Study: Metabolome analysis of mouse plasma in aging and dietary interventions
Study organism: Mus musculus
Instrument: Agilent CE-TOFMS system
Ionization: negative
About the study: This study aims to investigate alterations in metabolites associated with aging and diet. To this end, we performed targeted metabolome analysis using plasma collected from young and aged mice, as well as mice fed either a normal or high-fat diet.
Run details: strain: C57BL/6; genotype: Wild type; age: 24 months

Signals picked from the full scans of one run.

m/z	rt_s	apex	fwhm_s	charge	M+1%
120.766	887	2.7e3	7	-	-
60.166	887	6.8e3	6	-	-
682.025	887	1.6e3	37	-	-
92.363	889	2.7e3	4	-	-
62.047	889	2.1e3	7	-	-
60.184	890	6.7e3	7	-	-
60.423	890	4.5e3	5	-	-
103.040	891	4.4e3	9	-	-
58.588	891	3.4e3	9	-	-
61.153	891	2.6e3	9	-	-
62.066	891	1.4e3	4	-	-
103.009	891	2.0e3	5	-	-
118.577	891	1.8e3	9	-	-
61.294	893	2.1e3	7	-	-
123.989	893	1.9e3	26	-	-
106.025	893	1.9e3	17	-	-
118.933	893	1.7e3	9	-	-
194.988	894	2.7e3	6	-	-
120.932	894	2.5e3	9	-	-
61.354	894	1.9e3	5	-	-
61.801	894	1.4e3	11	-	-
124.035	895	1.9e3	18	-	-
60.926	895	2.5e3	3	-	-
92.492	895	2.1e3	9	-	-
89.027	895	2.0e3	9	-	-
62.121	895	1.3e3	8	-	-
120.172	897	7.0e3	9	-	-
58.941	897	4.6e3	5	-	-
60.527	897	4.0e3	7	-	-
194.983	897	3.2e3	14	-	-
60.211	897	6.1e3	5	-	-
118.431	897	2.0e3	7	-	-
118.071	897	1.9e3	5	-	-
65.997	897	1.5e3	13	-	-
120.491	898	3.8e3	5	-	-
60.781	898	2.8e3	8	-	-
61.481	898	1.8e3	7	-	-
118.964	898	1.7e3	9	-	-
120.242	899	5.9e3	7	-	-
92.604	899	1.6e3	7	-	-
